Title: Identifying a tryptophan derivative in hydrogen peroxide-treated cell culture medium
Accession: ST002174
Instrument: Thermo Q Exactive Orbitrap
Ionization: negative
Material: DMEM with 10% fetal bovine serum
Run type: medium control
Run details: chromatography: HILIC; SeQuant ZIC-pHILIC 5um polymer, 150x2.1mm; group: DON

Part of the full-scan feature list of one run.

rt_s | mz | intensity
768 | 228.9315 | 4.2e4
768 | 148.9609 | 2.8e4
769 | 122.9665 | 6.5e4
769 | 130.9976 | 5.9e4
770 | 262.9075 | 2.9e4
772 | 156.9422 | 1.5e5
772 | 140.9646 | 8.1e4
772 | 181.0135 | 6.3e4
773 | 163.0239 | 6.2e4
773 | 222.9145 | 5.7e4
773 | 150.9372 | 2.7e4
774 | 162.9592 | 8.9e4
774 | 314.1127 | 7.2e4
774 | 180.9573 | 6.2e4
774 | 236.9877 | 5.7e4
774 | 166.9566 | 4.8e4
774 | 136.0233 | 3.3e4
776 | 91.0389 | 8.4e4
776 | 94.9961 | 6.8e4
776 | 246.9297 | 2.4e4
776 | 188.0556 | 2.4e4
777 | 188.9386 | 6.3e4
777 | 133.0412 | 4.5e4
780 | 91.0389 | 8.5e4
780 | 136.8621 | 2.7e4
781 | 535.0382 | 3.6e4
783 | 266.0882 | 2.5e4
784 | 203.0667 | 1.2e5
784 | 299.0935 | 4.4e4
786 | 183.9736 | 2.0e5
786 | 204.0637 | 3.9e4
786 | 241.0118 | 2.8e4
786 | 219.0481 | 2.6e4
786 | 194.9961 | 2.6e4
787 | 219.0356 | 1.2e5
787 | 170.8324 | 1.1e5
787 | 136.0506 | 6.4e4
787 | 172.8294 | 5.6e4
787 | 245.0276 | 4.9e4
787 | 282.0335 | 4.7e4
787 | 406.9027 | 3.8e4
787 | 285.0204 | 2.9e4
787 | 274.1409 | 2.8e4
787 | 141.0183 | 2.8e4
787 | 174.8284 | 2.5e4
787 | 256.9955 | 2.4e4
789 | 109.0396 | 2.2e5
789 | 283.0298 | 2.1e5
789 | 282.0202 | 1.8e5
789 | 361.0074 | 1.6e5
789 | 132.0557 | 1.5e5
789 | 145.0510 | 1.4e5
789 | 235.0133 | 1.2e5
789 | 163.0617 | 1.1e5
789 | 131.0352 | 1.0e5
789 | 587.0312 | 9.5e4
789 | 239.0225 | 8.3e4
789 | 133.0509 | 7.8e4
789 | 148.0507 | 7.5e4
789 | 122.0349 | 7.2e4
789 | 121.0509 | 6.9e4
789 | 372.0522 | 6.3e4
789 | 120.0556 | 6.2e4
789 | 186.0777 | 5.9e4
789 | 367.1055 | 5.7e4
789 | 105.0447 | 5.7e4
789 | 125.0233 | 5.0e4
789 | 171.0670 | 4.9e4
789 | 157.0512 | 4.9e4
789 | 110.0349 | 4.8e4
789 | 134.0349 | 4.8e4
789 | 241.0177 | 4.6e4
789 | 118.0400 | 4.5e4
789 | 360.0111 | 4.4e4
789 | 159.0668 | 4.3e4
789 | 175.0619 | 4.2e4
789 | 108.0192 | 4.1e4
789 | 149.0459 | 3.9e4
789 | 189.0776 | 3.5e4
789 | 317.0002 | 3.3e4
789 | 162.0664 | 3.3e4
789 | 202.0729 | 3.0e4
789 | 190.0726 | 2.9e4
789 | 257.0333 | 2.8e4
789 | 198.0779 | 2.8e4
789 | 172.0621 | 2.8e4
789 | 144.0557 | 2.4e4
790 | 263.0384 | 1.5e5
790 | 241.0303 | 1.2e5
790 | 221.0118 | 9.6e4
790 | 168.8354 | 6.8e4
790 | 99.0076 | 4.2e4
790 | 282.5182 | 3.5e4
790 | 438.9848 | 3.0e4
790 | 299.0149 | 2.6e4
791 | 91.0389 | 8.6e4
791 | 277.0330 | 5.0e4
793 | 161.0082 | 5.6e4
794 | 179.0995 | 5.2e4
794 | 198.0038 | 4.0e4
